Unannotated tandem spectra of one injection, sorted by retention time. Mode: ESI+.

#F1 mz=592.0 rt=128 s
mz,intensity
299.3,36
321.2,57
322.5,29
327.4,40
328.3,29
349.3,100
454.8,39
462.8,28
464.7,27
475.0,37
522.7,49
545.4,94
554.5,25
570.8,34

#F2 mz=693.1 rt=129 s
mz,intensity
352.9,14
420.9,75
422.9,22
430.9,26
488.9,38
556.8,100
558.8,14
623.1,15
624.8,94
625.0,12
626.8,12
645.4,13
669.5,12
680.3,13

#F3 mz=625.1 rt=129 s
mz,intensity
227.0,16
289.2,15
352.9,28
354.8,18
420.8,62
422.9,34
488.8,100
489.9,17
498.9,32
501.3,20
555.7,18
556.8,55
558.7,19
608.4,22

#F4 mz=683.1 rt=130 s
mz,intensity
410.9,5
420.9,7
546.9,11
556.7,6
613.5,10
614.8,12
615.5,100
615.8,19
616.6,19
616.8,6
647.8,6
663.6,8
666.7,15
669.4,7

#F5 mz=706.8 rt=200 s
mz,intensity
362.9,30
430.9,35
432.9,42
568.9,100
570.8,30
572.7,31
637.2,67
638.1,39
638.8,29
640.4,63
640.9,37
659.3,36
670.6,23
678.8,22

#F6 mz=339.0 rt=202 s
mz,intensity
124.1,9
149.4,6
163.3,10
226.4,7
233.4,13
240.3,7
292.1,10
303.4,100
303.6,9
304.4,18
319.4,7
321.3,80
321.6,6
322.4,31

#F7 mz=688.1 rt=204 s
mz,intensity
414.8,15
422.9,17
482.8,16
550.8,72
551.8,21
552.8,44
618.8,100
619.7,28
620.8,40
640.9,19
642.7,17
643.3,17
663.7,15
669.7,16

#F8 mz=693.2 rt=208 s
mz,intensity
420.8,50
422.8,20
550.5,28
556.9,100
597.4,19
599.2,21
600.2,19
624.8,53
629.4,26
638.4,31
645.6,19
651.3,28
659.4,36
664.8,18

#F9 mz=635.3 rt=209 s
mz,intensity
227.0,10
362.9,32
429.9,6
430.9,66
431.8,7
432.9,10
498.9,100
499.9,7
500.9,11
501.3,6
566.9,55
567.8,5
587.4,6
601.1,7

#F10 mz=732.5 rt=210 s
mz,intensity
589.6,95
590.5,68
591.5,76
594.8,75
596.8,76
598.6,60
662.8,65
663.9,63
664.8,69
666.3,94
685.8,100
712.5,82
713.2,77
721.3,85

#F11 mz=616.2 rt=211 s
mz,intensity
227.1,19
352.9,18
410.8,40
412.8,35
420.9,34
478.8,58
480.8,38
488.8,44
546.8,100
548.8,59
553.2,18
585.3,23
597.2,21
600.3,19

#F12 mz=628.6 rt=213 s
mz,intensity
424.9,47
456.3,45
490.9,68
492.8,59
501.2,39
551.0,55
560.8,70
580.9,80
583.4,53
597.3,77
604.3,42
610.7,46
611.5,100
615.4,69

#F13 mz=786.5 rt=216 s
mz,intensity
292.4,61
535.8,56
635.0,70
657.8,50
675.8,100
709.6,78
725.2,68
748.5,61
750.9,72
756.4,57
757.3,100
766.2,63
767.4,57
776.1,64

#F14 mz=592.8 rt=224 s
mz,intensity
355.0,75
509.3,100
544.6,49
545.5,47
555.1,88
555.6,46
556.7,48
569.6,44
573.3,50
576.2,48
580.2,84
582.6,70
583.5,56
584.7,48

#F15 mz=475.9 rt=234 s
mz,intensity
359.7,36
362.0,35
439.6,100
441.1,32
449.8,41
453.8,70
457.4,58
458.2,49
459.3,44
460.0,59
462.5,49
464.3,44
466.6,44
467.6,34

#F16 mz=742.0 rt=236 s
mz,intensity
281.1,16
299.0,100
300.1,24
355.1,33
359.0,21
415.0,24
429.1,71
430.1,22
503.1,67
504.1,26
696.0,16
709.8,23
713.0,20
725.4,37

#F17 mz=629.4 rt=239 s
mz,intensity
545.3,69
548.3,72
563.8,32
574.6,36
590.7,44
591.5,46
594.6,52
607.9,37
609.7,41
610.6,47
611.6,49
616.4,72
620.1,100
621.8,56

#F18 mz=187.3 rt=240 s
mz,intensity
109.5,8
115.4,55
115.7,14
127.5,36
129.3,19
136.2,39
143.3,14
146.2,18
159.2,34
162.2,8
164.1,100
164.3,33
169.3,50
170.3,13

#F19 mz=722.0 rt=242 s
mz,intensity
604.5,42
617.5,43
635.1,39
635.5,49
636.4,28
676.4,46
681.6,25
683.7,44
701.4,64
704.5,24
705.5,100
708.5,36
711.0,30
713.6,34

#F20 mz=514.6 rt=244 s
mz,intensity
418.3,47
419.1,40
448.3,50
471.6,54
478.7,79
478.9,46
495.1,56
495.6,100
498.4,67
498.9,98
499.9,44
500.6,84
501.6,63
504.3,42

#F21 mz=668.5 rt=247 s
mz,intensity
355.1,31
359.1,48
429.1,100
429.3,39
430.0,40
579.1,27
645.6,33
649.7,46
650.7,48
651.0,21
652.6,24
656.8,28
657.9,39
659.1,37

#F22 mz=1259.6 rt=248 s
mz,intensity
731.9,7
896.1,12
1039.9,11
1058.9,15
1184.6,6
1197.0,24
1219.1,13
1220.0,4
1256.0,100
1257.1,40
1258.0,56

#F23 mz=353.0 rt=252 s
mz,intensity
329.3,100
329.6,18
330.4,21
330.6,7
331.3,6
334.3,3

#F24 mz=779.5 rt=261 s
mz,intensity
553.4,75
651.3,100
666.4,92
670.9,51
739.4,95
741.3,64
742.6,92
759.6,87
759.9,56
761.7,56
763.2,65
763.6,70
768.4,60
769.6,53

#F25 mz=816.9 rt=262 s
mz,intensity
269.0,14
285.1,9
299.1,20
355.1,100
355.3,17
356.1,27
357.0,24
359.0,7
429.0,12
430.0,7
503.1,15
505.1,7
793.6,8
798.4,8

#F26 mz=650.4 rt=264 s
mz,intensity
358.9,35
541.3,36
586.6,42
592.6,45
603.4,73
604.4,32
610.6,33
618.4,40
620.2,100
629.4,38
630.0,51
635.8,81
641.6,37
642.3,52

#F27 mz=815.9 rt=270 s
mz,intensity
269.1,28
282.9,7
285.0,11
299.1,17
345.0,8
355.0,100
355.3,10
356.0,23
357.0,8
429.0,12
503.1,19
780.8,10
781.9,10
787.4,9

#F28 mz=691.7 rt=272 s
mz,intensity
443.9,24
550.9,30
603.4,28
636.3,25
646.2,20
653.7,100
654.6,20
669.3,26
671.2,21
671.6,58
672.5,22
673.3,28
674.5,22
685.8,27

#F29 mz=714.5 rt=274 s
mz,intensity
505.8,60
590.9,100
619.3,58
650.6,59
655.6,62
659.5,67
661.6,39
666.6,37
676.5,68
679.6,59
687.3,99
689.6,46
694.3,39
701.8,49

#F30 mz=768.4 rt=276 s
mz,intensity
384.3,39
480.4,45
644.6,26
656.8,49
661.8,25
678.4,26
708.3,21
721.0,100
722.0,24
730.6,83
731.8,21
733.6,43
734.6,21
738.5,21

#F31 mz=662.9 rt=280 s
mz,intensity
314.2,18
461.3,9
495.3,6
501.3,7
551.3,13
607.5,7
626.4,57
626.6,8
627.4,27
628.3,7
644.4,100
644.6,11
645.3,31
645.6,5

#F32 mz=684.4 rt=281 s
mz,intensity
485.3,5
486.3,3
569.3,5
641.3,100
641.5,19
642.3,36
642.5,6
643.3,9

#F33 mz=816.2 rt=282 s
mz,intensity
269.0,9
299.0,13
300.1,8
355.1,100
355.4,8
356.1,18
358.9,6
429.1,12
445.0,8
503.1,13
591.6,7
736.5,15
753.8,8
806.3,8

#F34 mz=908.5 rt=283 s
mz,intensity
325.0,41
359.0,44
429.2,38
536.0,29
540.3,31
738.4,30
817.4,45
821.3,33
866.0,64
873.4,41
876.5,100
877.0,65
892.6,30
900.3,78

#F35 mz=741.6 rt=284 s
mz,intensity
267.0,22
283.0,21
299.1,60
325.0,21
355.0,20
359.1,23
429.1,52
503.1,76
504.2,52
575.9,17
684.4,100
685.4,47
686.4,17
725.2,35

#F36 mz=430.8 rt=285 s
mz,intensity
318.8,19
320.9,19
325.9,18
359.0,30
360.0,27
360.9,14
393.4,26
394.4,18
395.4,32
405.5,16
411.4,100
412.3,25
413.4,42
414.3,18

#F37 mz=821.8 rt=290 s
mz,intensity
585.3,59
614.8,64
642.4,48
674.3,65
685.3,46
712.6,56
714.8,61
730.9,60
731.3,52
765.9,47
766.5,46
783.5,61
794.6,100
802.8,81

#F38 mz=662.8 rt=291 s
mz,intensity
296.3,7
314.2,18
443.3,6
461.3,14
501.3,7
626.4,63
626.7,5
627.3,26
628.4,6
644.4,100
644.6,11
645.3,26
645.6,4
646.3,5

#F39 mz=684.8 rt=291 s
mz,intensity
485.3,7
569.3,5
641.4,100
641.7,23
642.3,41
642.5,7
643.3,8

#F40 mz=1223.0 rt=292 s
mz,intensity
696.0,2
716.0,3
858.1,2
878.1,16
878.4,3
879.1,3
1040.1,42
1040.4,3
1041.1,9
1222.8,100
1223.1,29

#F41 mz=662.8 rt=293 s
mz,intensity
296.2,6
314.2,16
443.3,5
461.3,16
501.3,12
519.3,5
626.4,58
627.4,27
628.4,6
643.5,5
644.4,100
644.6,8
645.3,33
646.4,6

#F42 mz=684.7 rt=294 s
mz,intensity
485.3,7
569.3,4
641.4,100
641.7,17
642.3,36
642.5,5
643.3,9

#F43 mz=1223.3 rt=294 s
mz,intensity
716.0,3
878.1,17
1040.1,37
1223.0,100
1223.2,22

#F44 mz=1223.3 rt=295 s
mz,intensity
716.0,2
858.0,2
878.1,15
879.1,4
1040.1,41
1040.4,4
1041.2,6
1222.9,100
1223.2,24

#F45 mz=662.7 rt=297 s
mz,intensity
296.2,5
314.2,20
443.3,5
461.3,15
501.3,11
519.3,5
626.4,64
627.3,24
628.3,7
643.4,4
644.4,100
644.6,7
645.3,26
646.4,5

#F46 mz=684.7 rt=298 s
mz,intensity
485.3,6
569.4,4
641.4,100
641.7,21
642.3,37
642.5,5
643.3,8

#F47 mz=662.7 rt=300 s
mz,intensity
296.2,4
314.2,17
443.3,5
461.3,16
501.3,8
519.3,4
583.4,6
625.5,5
626.4,53
627.4,20
644.4,100
644.6,5
645.3,31
646.4,5

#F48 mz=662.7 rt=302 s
mz,intensity
296.3,5
314.2,19
443.3,5
461.3,16
501.3,11
519.4,5
626.4,61
627.4,26
628.4,6
643.5,5
644.4,100
644.7,6
645.3,35
646.4,7

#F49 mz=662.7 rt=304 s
mz,intensity
296.3,6
314.3,15
318.3,5
443.3,6
461.3,11
501.3,5
519.2,4
626.3,64
627.3,24
628.3,5
643.4,5
644.4,100
644.7,5
645.3,27

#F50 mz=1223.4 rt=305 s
mz,intensity
716.0,8
878.1,34
879.1,6
1040.1,100
1041.1,20
1223.3,25

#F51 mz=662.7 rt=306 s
mz,intensity
296.2,6
314.2,22
318.3,5
443.2,6
461.3,12
501.3,14
519.3,6
626.4,61
627.3,30
628.4,6
643.5,6
644.4,100
645.4,35
646.3,6

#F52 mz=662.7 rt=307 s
mz,intensity
296.2,7
314.2,18
443.3,7
461.3,16
501.3,11
519.3,7
626.4,63
627.4,27
628.3,7
643.4,8
644.4,100
644.6,6
645.4,30
646.4,5

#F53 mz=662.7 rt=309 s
mz,intensity
296.3,5
314.2,15
443.2,5
461.3,15
501.3,12
583.3,4
601.3,4
626.3,70
627.4,21
628.4,5
643.4,7
644.4,100
645.3,27
646.4,5

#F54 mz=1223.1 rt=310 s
mz,intensity
716.1,3
878.1,16
1040.1,40
1041.1,3
1223.0,100

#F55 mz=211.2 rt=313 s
mz,intensity
125.4,17
153.4,16
154.3,35
167.3,12
171.2,13
173.2,55
175.4,12
182.2,18
183.3,100
192.2,25
193.2,33
193.9,14
196.1,15
198.8,20

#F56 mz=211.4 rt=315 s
mz,intensity
125.4,12
138.6,17
151.5,14
154.3,18
155.5,34
171.2,29
173.2,53
178.2,21
183.3,100
184.6,13
192.2,32
193.3,31
194.3,48
195.3,18

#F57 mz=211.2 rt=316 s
mz,intensity
125.8,31
138.5,39
151.3,43
153.5,80
155.4,29
166.2,38
171.3,33
173.1,67
177.3,56
178.3,35
183.4,94
192.2,100
193.2,70
194.3,55

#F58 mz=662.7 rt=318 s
mz,intensity
296.2,6
314.2,22
443.2,5
461.3,19
501.3,9
601.4,5
625.4,5
626.4,66
627.3,28
628.3,6
643.4,9
644.4,100
645.3,34
646.3,6

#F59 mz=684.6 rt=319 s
mz,intensity
485.3,8
569.3,4
641.4,100
641.7,10
642.3,37
643.3,9

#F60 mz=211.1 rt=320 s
mz,intensity
125.4,61
138.4,21
153.3,100
155.4,21
171.2,24
173.2,22
178.3,25
183.3,52
191.1,20
192.3,37
193.3,24
194.3,22
196.4,17
201.4,17

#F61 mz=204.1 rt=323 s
mz,intensity
155.8,11
159.2,12
162.2,29
163.2,17
164.1,17
173.1,100
174.3,20
177.2,19
180.0,17
184.3,23
185.1,29
186.1,21
187.1,94
189.2,33

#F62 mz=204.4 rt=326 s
mz,intensity
121.0,15
149.2,13
157.3,11
161.4,12
162.2,15
173.1,36
173.3,12
175.3,15
177.3,17
180.2,14
184.9,27
185.2,22
186.2,30
187.2,100

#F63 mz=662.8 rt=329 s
mz,intensity
296.3,8
314.2,21
461.3,13
501.3,12
519.3,5
601.4,5
626.4,60
627.3,26
628.3,5
643.4,9
644.4,100
644.6,5
645.4,35
646.3,5

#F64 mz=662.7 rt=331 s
mz,intensity
296.2,6
314.3,19
461.3,16
501.3,8
519.3,7
601.4,5
626.4,58
627.3,25
628.3,8
643.4,7
644.4,100
644.6,7
645.3,30
646.4,5

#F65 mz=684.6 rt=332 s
mz,intensity
485.3,8
569.3,3
611.3,4
641.4,100
641.7,10
642.3,34
643.3,9

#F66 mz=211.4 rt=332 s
mz,intensity
127.4,18
138.4,12
151.5,21
154.6,16
169.3,11
173.2,41
178.1,14
183.3,100
192.2,17
193.5,15
194.2,14
195.1,45
196.3,13
198.1,12

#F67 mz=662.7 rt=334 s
mz,intensity
296.2,5
314.2,21
461.3,16
501.3,11
519.3,4
625.3,5
626.3,62
627.3,25
628.3,6
643.5,9
644.4,100
644.6,7
645.3,29
646.3,4

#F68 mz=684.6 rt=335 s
mz,intensity
485.3,9
569.4,4
611.3,5
641.4,100
641.7,20
642.3,36
642.5,5
643.3,9

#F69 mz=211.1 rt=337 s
mz,intensity
125.4,44
153.3,100
153.7,16
167.4,21
168.2,20
173.1,45
178.4,36
183.3,76
191.3,20
192.3,63
192.6,20
193.2,49
194.2,43
195.3,28

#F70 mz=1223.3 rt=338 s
mz,intensity
716.0,9
878.1,26
1040.1,100
1041.1,9
1223.2,50

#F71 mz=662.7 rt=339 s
mz,intensity
296.2,6
314.2,23
461.2,16
501.3,9
519.3,6
583.4,4
625.4,6
626.4,57
626.6,4
627.3,20
628.4,8
643.4,7
644.4,100
645.3,29

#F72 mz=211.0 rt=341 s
mz,intensity
125.4,46
135.1,9
151.3,10
153.3,100
163.3,10
173.2,19
181.3,24
182.4,13
183.3,61
189.6,9
191.3,29
191.9,17
192.4,16
194.2,9

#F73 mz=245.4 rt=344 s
mz,intensity
120.5,27
181.3,49
189.2,10
199.2,9
200.3,11
201.3,12
210.1,9
217.2,100
218.2,15
226.1,48
227.2,49
228.2,20
229.2,29
245.1,16

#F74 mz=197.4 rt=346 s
mz,intensity
114.5,14
124.5,23
153.3,17
155.2,14
156.3,19
163.2,29
169.3,44
173.2,21
178.2,100
179.3,58
180.3,37
181.3,38
185.1,28
189.5,18

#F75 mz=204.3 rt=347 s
mz,intensity
162.2,24
163.3,8
168.2,11
171.3,8
173.2,27
180.1,25
181.2,7
184.6,10
185.2,29
186.2,18
187.1,100
187.5,7
188.2,17
189.6,12

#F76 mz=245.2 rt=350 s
mz,intensity
120.5,32
181.3,49
199.1,7
200.2,12
201.2,7
211.2,7
217.2,100
218.2,10
226.1,32
226.3,10
227.1,51
227.5,7
228.1,18
229.2,18

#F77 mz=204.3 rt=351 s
mz,intensity
160.3,15
162.1,10
163.3,9
171.1,21
172.0,9
173.0,42
173.3,16
180.2,12
185.3,18
186.1,34
187.1,100
189.2,12
193.8,14
204.1,9

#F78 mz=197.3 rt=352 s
mz,intensity
141.5,57
151.4,89
154.5,33
155.3,74
156.2,29
166.4,54
167.2,33
169.4,100
169.5,63
178.2,52
179.2,78
180.2,52
181.2,35
193.3,26

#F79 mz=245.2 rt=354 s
mz,intensity
120.5,38
130.4,11
181.3,45
199.2,12
200.2,14
203.2,12
204.1,14
214.2,11
217.2,100
221.0,12
226.0,50
227.1,44
228.0,12
229.1,26

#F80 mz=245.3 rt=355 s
mz,intensity
120.5,14
120.8,8
177.2,8
181.2,51
203.2,12
205.0,8
212.1,9
217.2,100
218.2,10
224.3,13
226.1,48
227.2,31
228.2,18
229.1,17

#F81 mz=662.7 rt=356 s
mz,intensity
296.2,6
314.2,22
443.3,5
461.3,13
501.3,8
519.3,7
601.4,6
626.4,63
627.4,23
643.4,10
644.4,100
644.6,11
645.3,32
646.3,5

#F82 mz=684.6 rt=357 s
mz,intensity
485.3,11
569.3,5
611.3,4
641.4,100
641.6,17
642.3,35
642.5,6
643.3,7

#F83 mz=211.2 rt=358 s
mz,intensity
109.5,26
125.5,42
153.3,40
167.2,23
173.2,59
173.4,22
174.5,36
183.3,100
191.1,40
192.3,27
193.3,42
194.3,35
195.2,38
197.4,43

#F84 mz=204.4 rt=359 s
mz,intensity
127.4,11
145.1,11
173.2,37
173.4,10
177.3,14
180.1,16
181.2,16
183.2,10
185.3,52
186.2,59
187.1,100
187.4,18
188.2,14
189.1,12

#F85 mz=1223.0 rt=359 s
mz,intensity
716.2,2
878.1,11
1040.1,39
1223.0,100
1223.2,25

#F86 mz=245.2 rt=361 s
mz,intensity
120.5,48
177.2,13
181.2,42
181.4,11
200.1,13
201.2,11
216.1,16
217.3,100
225.2,19
226.0,86
226.5,13
227.1,50
228.1,11
229.1,18

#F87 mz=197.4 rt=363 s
mz,intensity
124.6,16
125.0,11
137.3,11
141.4,15
151.3,11
155.3,19
156.2,11
159.2,15
169.3,100
178.3,48
179.2,44
180.2,27
184.1,16
188.7,10

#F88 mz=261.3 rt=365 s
mz,intensity
136.5,48
147.2,15
199.2,14
200.1,27
219.2,37
233.3,95
233.7,16
239.9,15
242.1,42
243.2,100
244.1,52
245.1,39
248.6,16
261.2,13

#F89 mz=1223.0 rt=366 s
mz,intensity
716.0,3
878.1,11
1040.1,36
1223.0,100
1223.2,19

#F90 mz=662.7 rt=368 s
mz,intensity
296.2,6
314.2,19
318.3,4
461.3,12
501.3,8
583.3,4
625.4,5
626.4,59
627.3,26
628.4,5
643.4,8
644.4,100
645.3,25
646.4,4

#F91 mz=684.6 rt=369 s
mz,intensity
485.3,8
569.4,3
611.3,4
641.4,100
641.7,15
642.3,33
642.5,5
643.3,8

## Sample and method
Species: Actinobacteria
Instrument: amaZon ETD
Study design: Extracts of marine actinomycete strains from a culture library were grown in IPS-2 medium and extracted with ethyl acetate or butanol for metabolomic profiling. The design compares strains and extraction solvents, with no replicates.
Preparation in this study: 1 L cultures in IPS-2 medium extracted with EtOAc or BuOH; 100 ug analysed by LC-MS/MS on amaZon ETD ion trap.
This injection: medium: IPS-2; method: amaZon ETD ion trap; extract: ethyl acetate; strain: CNQ027
Title: actinomycete CNQ796, CNQ027, CNP993, CNP994, CNT335, CNX449, CNX657 extracts
MassIVE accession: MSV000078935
